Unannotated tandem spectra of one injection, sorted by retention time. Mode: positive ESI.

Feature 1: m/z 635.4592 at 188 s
Product m/z	Int.
329.2423	0.367
353.1887	0.028
355.2160	0.087
373.2265	0.045
553.2556	0.023
617.4557	0.017
633.4636	0.027
635.4593	1.000

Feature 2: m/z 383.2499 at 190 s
Product m/z	Int.
323.2249	1.000
341.2352	0.384
359.2470	0.047
383.2542	0.366

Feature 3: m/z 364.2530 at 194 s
Product m/z	Int.
57.0723	0.046
71.0862	0.053
253.2533	0.084
254.2537	0.056
255.2623	0.115
272.2652	0.072
323.2251	0.732
327.2927	0.083
328.2933	0.061
329.2957	1.000
341.2357	0.295
346.3049	0.047
347.3080	0.628
359.2522	0.092

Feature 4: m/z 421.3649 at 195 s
Product m/z	Int.
57.0752	0.009
169.0255	0.050
309.2086	0.017
327.2206	0.013
339.2085	0.018
347.2931	0.034
403.3573	0.007
421.3659	1.000

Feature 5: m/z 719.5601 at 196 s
Product m/z	Int.
184.0733	0.025
329.2411	0.043
367.2810	0.015
413.2655	0.090
467.3106	0.013
599.3341	0.020
637.4060	0.005
659.2856	0.125
659.4320	0.023
675.4888	0.016
677.2885	0.023
677.3185	0.011
719.5611	1.000

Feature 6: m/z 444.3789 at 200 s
Product m/z	Int.
59.0621	0.851
310.2133	0.064
311.2927	0.080
323.2238	0.226
324.2289	0.639
325.3048	0.035
328.2238	0.043
341.2324	0.115
342.2404	0.282
363.2929	0.054
383.2466	0.051
384.2531	0.078
384.2859	0.048
409.3660	0.056
427.3793	0.070
444.3803	1.000

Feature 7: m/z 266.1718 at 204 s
Product m/z	Int.
149.0222	0.458
149.0524	0.064
150.0250	0.574
165.0022	0.025
266.1700	1.000

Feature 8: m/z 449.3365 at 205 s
Product m/z	Int.
59.0622	0.906
59.0699	0.128
260.9785	0.095
417.3014	0.161
431.3572	0.204
431.3807	0.082
449.3321	1.000

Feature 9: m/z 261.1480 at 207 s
Product m/z	Int.
98.9753	1.000
99.9808	0.281
116.9811	0.182
140.0033	0.494
140.9597	0.200
141.0031	0.100
141.0426	0.133
158.9947	0.071
159.0308	0.377
159.9991	0.178
160.0337	0.409
200.0589	0.119
201.0562	0.120
220.0945	0.083

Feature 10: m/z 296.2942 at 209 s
Product m/z	Int.
86.0980	0.038
121.0301	0.054
149.0225	0.902
166.0070	0.044
240.0750	0.063
279.1594	0.134
279.2284	0.039
296.2947	1.000

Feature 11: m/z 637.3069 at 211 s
Product m/z	Int.
165.0290	0.023
260.9973	0.006
297.1258	0.013
337.0201	0.015
337.0370	0.007
353.1861	0.056
393.0865	0.031
449.1446	0.020
469.1145	0.011
525.1819	0.022
525.2148	0.007
525.2328	0.007
577.3950	0.008
581.2454	0.156
581.2798	0.055
635.2385	0.019
635.2859	0.010
637.3054	1.000

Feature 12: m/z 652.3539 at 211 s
Product m/z	Int.
88.0760	0.022
88.1114	0.179
652.3522	1.000

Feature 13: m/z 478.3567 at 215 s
Product m/z	Int.
88.0758	0.138
88.1125	1.000
478.3532	0.219

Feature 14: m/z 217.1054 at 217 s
Product m/z	Int.
98.9746	0.198
111.0438	0.047
217.1040	1.000

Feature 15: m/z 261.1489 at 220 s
Product m/z	Int.
56.9725	0.064
98.9750	1.000
99.9782	0.252
140.0015	0.179
140.9683	0.084
141.0038	0.330
144.0709	0.051
158.9933	0.074
159.0307	0.113
159.9914	0.054
160.0355	0.263
177.0079	0.082
177.0412	0.057
200.0592	0.080
201.0613	0.171

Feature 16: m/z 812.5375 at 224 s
Product m/z	Int.
184.0715	0.069
629.4731	0.104
752.2625	0.019
753.4675	0.158
794.5343	0.023
809.9589	0.010
812.5426	1.000

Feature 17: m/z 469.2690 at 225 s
Product m/z	Int.
88.1104	0.015
469.2701	1.000

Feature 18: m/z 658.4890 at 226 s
Product m/z	Int.
133.0659	0.021
177.0901	0.351
459.2541	0.047
598.4232	0.045
658.4903	1.000

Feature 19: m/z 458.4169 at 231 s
Product m/z	Int.
88.1132	0.083
213.1839	0.533
286.1735	0.027
315.1753	0.048
339.3287	0.040
349.3067	0.023
398.2960	0.094
402.2220	0.048
409.3535	0.033
441.3190	0.025
441.3302	0.042
458.4210	1.000

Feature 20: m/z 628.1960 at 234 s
Product m/z	Int.
207.0316	0.049
223.0630	0.247
266.9983	0.171
281.0512	0.180
285.0096	0.063
297.0820	0.089
299.0616	0.048
341.0177	0.155
355.0695	0.935
371.1016	1.000
429.0885	0.146
445.1192	0.264
593.1582	0.068
611.1688	0.046
628.1948	0.460

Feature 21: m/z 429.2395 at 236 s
Product m/z	Int.
147.0679	0.020
149.0458	0.018
165.0903	0.105
184.0732	0.044
220.1288	0.013
236.9332	0.010
254.9480	0.009
310.2835	0.020
324.9856	0.017
341.0187	0.111
359.0252	0.045
362.3177	0.022
368.8615	0.022
376.3298	0.017
394.3767	0.011
412.3203	0.012
412.3546	0.029
429.2402	1.000

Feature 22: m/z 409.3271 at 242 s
Product m/z	Int.
57.0726	0.018
71.0892	0.021
149.0217	0.381
150.0256	0.138
167.0325	0.051
280.1664	0.021
391.3576	0.104
392.2927	0.060
409.3283	1.000

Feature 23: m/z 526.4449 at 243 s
Product m/z	Int.
88.0768	0.033
88.1132	0.404
89.0043	0.045
89.0635	0.033
327.1977	0.096
526.4445	1.000

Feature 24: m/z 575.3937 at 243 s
Product m/z	Int.
163.1480	0.007
177.0894	0.028
185.1559	0.011
279.2297	0.013
295.2255	0.022
301.2143	0.009
303.2299	0.014
413.2687	0.021
500.3162	0.018
522.4382	0.036
540.3621	0.024
540.4462	0.061
557.4580	0.031
558.4661	0.163
575.3900	1.000

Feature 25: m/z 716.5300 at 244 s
Product m/z	Int.
133.0623	0.049
133.0842	0.021
177.0907	0.206
326.3418	0.065
391.2833	0.085
498.2350	0.014
503.2802	0.039
503.3134	0.014
594.7799	0.015
656.3738	0.048
675.2663	0.011
699.4230	0.083
716.5290	1.000

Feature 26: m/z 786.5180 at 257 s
Product m/z	Int.
59.0627	0.074
184.0722	0.186
185.0708	0.009
193.1233	0.008
483.2396	0.008
617.3105	0.020
727.1859	0.013
768.5516	0.034
783.9745	0.008
786.5190	1.000

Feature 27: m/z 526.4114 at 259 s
Product m/z	Int.
133.0631	0.095
133.0847	0.038
177.0900	0.784
327.1803	0.168
327.2010	0.031
473.4354	0.034
508.3674	0.035
509.3987	0.100
509.4598	0.033
526.4100	1.000

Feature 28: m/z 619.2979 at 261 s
Product m/z	Int.
117.0089	0.030
184.0686	0.007
249.0277	0.007
305.0960	0.011
321.2390	0.039
339.2499	0.011
361.1582	0.010
413.2644	0.011
533.2188	0.013
563.2285	0.032
563.2472	0.012
589.2845	0.071
601.5026	0.015
617.3085	0.005
617.5417	0.008
619.2953	1.000

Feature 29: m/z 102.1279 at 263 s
Product m/z	Int.
58.0666	0.065
60.0469	0.855
60.0826	0.413
102.1296	1.000

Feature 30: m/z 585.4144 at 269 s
Product m/z	Int.
177.0907	0.075
178.0947	0.060
371.2094	0.005
372.2010	0.019
583.5930	0.013
585.4139	1.000

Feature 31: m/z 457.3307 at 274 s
Product m/z	Int.
155.0311	0.014
173.0457	0.029
285.1621	0.073
397.2924	0.141
415.3109	0.046
457.3329	1.000

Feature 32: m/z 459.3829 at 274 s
Product m/z	Int.
86.1002	0.012
207.0984	0.122
207.1210	0.019
301.1387	0.197
305.2456	0.106
335.1729	0.084
417.1653	0.054
459.3785	1.000

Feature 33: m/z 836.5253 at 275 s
Product m/z	Int.
184.0708	0.015
400.1807	0.010
594.2738	0.012
653.4698	0.090
763.4355	0.021
777.4592	0.241
819.5035	0.053
826.4819	0.027
836.5282	1.000

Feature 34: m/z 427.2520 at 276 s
Product m/z	Int.
88.1136	0.011
164.9837	0.092
165.0915	0.025
178.9995	0.193
180.9795	0.071
194.9955	0.073
196.9768	0.033
197.0113	0.023
210.9909	0.036
227.1364	0.011
247.0631	0.110
261.0758	0.026
263.0583	0.040
265.0777	0.015
279.0460	0.018
279.0872	0.018
410.4107	0.025
427.2526	1.000

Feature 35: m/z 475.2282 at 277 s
Product m/z	Int.
147.0203	0.074
148.0227	0.051
335.1763	0.044
362.0992	0.049
363.1035	0.070
417.1600	0.044
418.1631	0.269
419.1657	1.000
419.2594	0.052
475.2285	0.477

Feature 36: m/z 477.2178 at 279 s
Product m/z	Int.
215.1433	0.117
223.0516	0.136
271.2053	0.156
279.1145	0.245
305.0347	0.120
335.1775	0.457
361.0966	0.371
417.1606	1.000
435.1701	0.044

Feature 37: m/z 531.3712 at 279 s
Product m/z	Int.
59.0620	0.187
119.0865	0.064
215.1445	0.010
514.3795	0.016
531.3715	1.000

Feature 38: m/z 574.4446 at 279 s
Product m/z	Int.
71.0507	0.073
102.1300	1.000
109.1046	0.045
149.0253	0.158
205.0867	0.093
279.1576	0.216
355.2813	0.163
411.3088	0.657
501.2876	0.193
557.3480	0.306
557.3682	0.102

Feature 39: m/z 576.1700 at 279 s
Product m/z	Int.
88.1145	0.054
272.9132	0.046
279.2323	0.216
315.0570	0.049
463.0487	0.329
479.0810	1.000
481.0626	0.040
495.8502	0.041
497.0970	0.123
505.4371	0.041
520.1063	0.959
523.4553	0.109
541.4703	0.193
559.4725	0.482
576.1722	0.971

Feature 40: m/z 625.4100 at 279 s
Product m/z	Int.
119.0850	0.113
223.0521	0.094
271.2073	0.046
279.1161	0.071
335.1811	0.054
453.1222	0.088
509.1870	0.349
512.1974	0.045
513.1981	0.048
565.2484	1.000
625.4113	0.373

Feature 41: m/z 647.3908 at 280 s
Product m/z	Int.
124.9995	0.019
184.0724	0.354
587.3003	0.041
643.3143	0.057
647.3904	1.000

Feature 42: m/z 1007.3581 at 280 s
Product m/z	Int.
184.0715	0.151
387.2034	0.036
644.2919	0.094
697.4091	0.049
895.2275	0.304
895.2591	0.111
947.4079	0.028
947.4731	0.028
951.3026	0.314
1007.3566	1.000

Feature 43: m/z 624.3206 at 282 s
Product m/z	Int.
223.0512	0.016
224.0544	0.022
272.2086	0.017
280.1176	0.021
281.1208	0.017
336.1810	0.018
337.1834	0.019
435.1600	0.017
436.1610	0.016
454.1265	0.014
455.1289	0.032
456.1311	0.031
510.1889	0.018
511.1917	0.085
512.1941	0.130
567.2531	0.033
568.2571	0.107
624.3206	1.000

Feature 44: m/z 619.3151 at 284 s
Product m/z	Int.
184.0708	0.116
199.1495	0.040
215.1425	0.125
223.0543	0.255
241.0617	0.133
271.2077	0.203
279.1129	0.412
297.1257	0.098
431.1522	0.099
453.1259	1.000
456.3808	0.122
509.1866	0.878
524.9151	0.065
559.1816	0.067
565.2511	0.452
601.4390	0.279

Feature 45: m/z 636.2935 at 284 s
Product m/z	Int.
184.0737	0.085
279.1133	0.042
475.2697	0.082
509.1988	0.056
565.2426	0.168
565.2720	0.089
576.4365	0.090
618.4829	0.062
619.2947	0.248
621.3096	1.000
636.2953	0.126

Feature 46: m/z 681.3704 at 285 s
Product m/z	Int.
215.1435	0.067
223.0523	0.114
271.2065	0.163
279.1154	0.177
335.1783	0.255
397.0612	0.052
453.1236	0.244
509.1856	0.600
565.2485	0.753
621.3109	1.000
622.3404	0.044
681.3717	0.050

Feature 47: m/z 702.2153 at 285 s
Product m/z	Int.
223.0628	0.215
266.9996	0.124
279.1145	0.051
281.0512	0.184
297.0828	0.119
299.0620	0.051
341.0182	0.271
355.0705	0.721
359.0290	0.079
371.1019	0.646
429.0894	0.427
445.1216	0.395
453.1225	0.109
509.1869	0.178
643.2948	0.068
644.2964	0.621
667.1780	0.126
702.2146	1.000

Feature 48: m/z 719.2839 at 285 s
Product m/z	Int.
184.0731	0.123
367.0985	0.008
385.1101	0.005
391.1334	0.006
451.1573	0.006
547.1309	0.006
603.1994	0.005
621.3096	0.010
659.2582	0.022
677.2629	0.013
701.5571	0.015
716.9671	0.011
719.2792	1.000

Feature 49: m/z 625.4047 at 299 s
Product m/z	Int.
79.0561	0.010
103.0560	0.010
105.0688	0.141
119.0465	0.022
119.0865	0.006
509.1866	0.011
565.2415	0.021
565.2503	0.025
565.3953	0.022
607.3985	0.061
625.4113	1.000

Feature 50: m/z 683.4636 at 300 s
Product m/z	Int.
59.0630	0.086
264.2684	0.010
453.1189	0.013
494.4010	0.034
511.1851	0.034
511.2013	0.014
567.2526	0.062
622.3120	0.039
623.3141	0.250
623.4364	0.085
624.4363	0.046
624.4562	0.023
643.2909	0.100
681.2817	0.024
683.4624	1.000

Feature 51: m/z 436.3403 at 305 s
Product m/z	Int.
71.0892	0.051
113.1299	0.064
149.0225	0.737
167.0324	0.155
279.1598	0.287
391.2863	0.867
406.2336	0.122
436.3456	1.000

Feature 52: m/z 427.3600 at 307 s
Product m/z	Int.
69.0699	0.015
105.0265	0.038
165.0912	0.189
177.0917	0.025
185.1165	0.101
191.1074	0.192
203.1002	0.079
203.1143	0.026
205.1246	0.080
409.3525	0.113
427.3611	1.000

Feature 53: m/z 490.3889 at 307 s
Product m/z	Int.
83.0869	0.070
100.1124	0.942
391.2936	0.135
473.3009	0.198
490.3950	1.000

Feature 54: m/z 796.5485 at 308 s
Product m/z	Int.
184.0737	0.111
591.4438	0.011
613.4843	0.095
639.4594	0.015
697.5494	0.034
698.5384	0.049
714.4987	0.008
737.4769	0.133
778.5756	0.018
796.5526	1.000

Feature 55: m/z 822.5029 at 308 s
Product m/z	Int.
184.0736	0.042
386.1709	0.020
604.3476	0.024
638.4623	0.013
639.4756	0.006
639.5095	0.036
697.5228	0.008
698.5352	0.006
763.4938	0.111
804.5616	0.063
822.5072	1.000

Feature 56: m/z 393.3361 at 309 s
Product m/z	Int.
114.1339	0.018
149.0226	0.416
150.0254	0.304
151.0253	0.242
167.0312	0.048
168.0329	0.063
169.0392	0.043
184.0761	0.049
375.3610	0.032
393.3342	1.000

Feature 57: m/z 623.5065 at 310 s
Product m/z	Int.
57.0750	0.012
105.0695	0.011
119.0843	0.011
133.0999	0.018
224.0547	0.012
280.1199	0.015
337.1937	0.010
337.2752	0.014
494.1933	0.044
499.4852	0.018
510.1850	0.018
511.1896	0.018
511.2167	0.012
550.2604	0.019
567.2516	0.031
567.2700	0.028
606.3208	0.107
623.5045	1.000

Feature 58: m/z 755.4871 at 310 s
Product m/z	Int.
514.4585	0.115
572.5037	0.026
638.4527	0.248
697.5262	0.586
755.4836	1.000

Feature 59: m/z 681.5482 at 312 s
Product m/z	Int.
468.4735	0.020
474.4694	0.015
492.4776	0.022
498.4862	0.174
509.1869	0.032
565.2480	0.020
621.3118	0.070
622.4796	0.339
681.5533	1.000

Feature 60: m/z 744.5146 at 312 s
Product m/z	Int.
184.0715	0.067
219.1746	0.023
518.9918	0.028
561.4404	0.117
561.5051	0.044
685.4552	0.049
685.4998	0.049
744.5184	1.000

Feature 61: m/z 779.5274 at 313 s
Product m/z	Int.
184.0735	0.056
514.4624	0.126
638.4534	0.218
697.5267	0.732
779.5385	1.000

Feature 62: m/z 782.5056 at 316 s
Product m/z	Int.
184.0726	0.135
217.1581	0.011
219.1742	0.094
260.1641	0.072
303.1699	0.032
346.1775	0.083
514.4603	0.028
541.4803	0.009
564.3449	0.102
577.5170	0.010
599.5033	0.019
638.4546	0.052
665.4735	0.020
697.5264	0.152
723.4933	0.023
724.5452	0.047
764.5623	0.133
782.5134	1.000

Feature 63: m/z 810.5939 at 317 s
Product m/z	Int.
184.0726	0.211
627.5358	0.013
725.5548	0.030
751.5214	0.020
792.5933	0.266
810.6022	1.000

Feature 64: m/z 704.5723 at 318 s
Product m/z	Int.
125.0002	0.016
184.0728	0.378
185.0757	0.144
186.0771	0.091
187.0798	0.019
704.5699	1.000

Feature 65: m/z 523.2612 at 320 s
Product m/z	Int.
107.0490	0.064
131.0479	0.033
131.0845	0.077
133.0636	0.022
141.0694	0.023
144.0561	0.028
159.0201	0.083
159.0798	0.427
215.0825	0.102
253.1219	0.053
523.2626	1.000

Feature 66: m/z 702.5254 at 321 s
Product m/z	Int.
124.9997	0.043
184.0732	1.000
185.0761	0.315
684.5547	0.056

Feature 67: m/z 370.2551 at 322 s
Product m/z	Int.
86.0987	0.018
118.9195	0.076
121.0298	0.031
136.9333	0.025
149.0236	0.083
162.9459	0.279
180.9567	0.073
222.0207	0.097
240.0319	0.041
262.2534	0.177
263.2602	0.018
264.2745	0.046
335.3264	0.025
353.3469	0.066
355.2606	0.020
361.2523	0.157
361.7528	0.058
370.2578	1.000

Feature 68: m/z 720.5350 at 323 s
Product m/z	Int.
184.0731	0.028
280.2637	0.020
461.7942	0.014
462.2942	0.020
500.4848	0.102
501.4872	0.023
518.4955	0.069
519.5004	0.018
524.4951	0.024
621.3492	0.170
636.4070	0.011
648.4888	0.016
654.4193	0.021
680.4377	0.043
690.9993	0.059
691.5042	0.030
718.7643	0.011
720.5356	1.000

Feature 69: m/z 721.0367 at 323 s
Product m/z	Int.
184.0726	0.018
262.2536	0.012
280.2605	0.014
500.4860	0.075
501.4896	0.060
518.4923	0.066
519.4965	0.053
621.3459	0.021
622.3516	0.107
636.4107	0.011
637.4187	0.011
664.4619	0.015
680.4326	0.029
681.4437	0.019
691.0320	0.015
691.5029	0.081
691.9901	0.018
721.0386	1.000

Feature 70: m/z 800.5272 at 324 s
Product m/z	Int.
146.9810	0.009
184.0735	0.158
444.2220	0.016
445.2238	0.012
595.4785	0.018
600.5085	0.019
601.5314	0.016
617.4594	0.119
617.5016	0.009
651.4247	0.024
681.4314	0.017
681.4681	0.006
740.4602	0.010
741.4514	0.137
742.5377	0.007
782.5817	0.061
797.9966	0.017
800.5302	1.000

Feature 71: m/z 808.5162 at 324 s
Product m/z	Int.
184.0733	0.353
540.4768	0.124
625.5205	0.059
662.4688	0.037
663.4740	0.043
664.4742	0.230
723.5450	0.635
746.5264	0.027
749.5145	0.078
790.5792	0.155
808.5063	1.000

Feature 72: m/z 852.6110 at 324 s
Product m/z	Int.
184.0723	0.279
575.5123	0.051
667.4185	0.040
792.4879	0.049
822.5112	0.056
834.6044	0.918
852.6126	1.000

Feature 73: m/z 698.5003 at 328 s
Product m/z	Int.
119.0862	0.110
184.0753	0.045
514.4620	0.053
515.3710	0.083
515.4656	0.456
638.4537	0.179
639.4556	1.000
653.4431	0.089
653.4626	0.152

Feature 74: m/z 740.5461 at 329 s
Product m/z	Int.
88.1141	0.067
146.9800	0.040
162.9548	0.096
184.0724	0.096
500.4813	0.058
540.4790	0.420
556.5099	0.167
557.4516	0.109
557.5106	0.214
557.5261	0.045
664.4772	0.140
664.5147	0.061
680.4288	0.074
680.5046	0.049
681.4458	1.000
681.5005	0.194
702.4781	0.050

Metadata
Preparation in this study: Serum lipid extraction.
Sample: run type: pooled QC; method: LC-QTOF positive mode
Data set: Metabolomics Workbench ST000688 - GNPS - Biomarkers for different types of Multiple Scelerosis (MS) (BMS vs SPMS lipidomics)
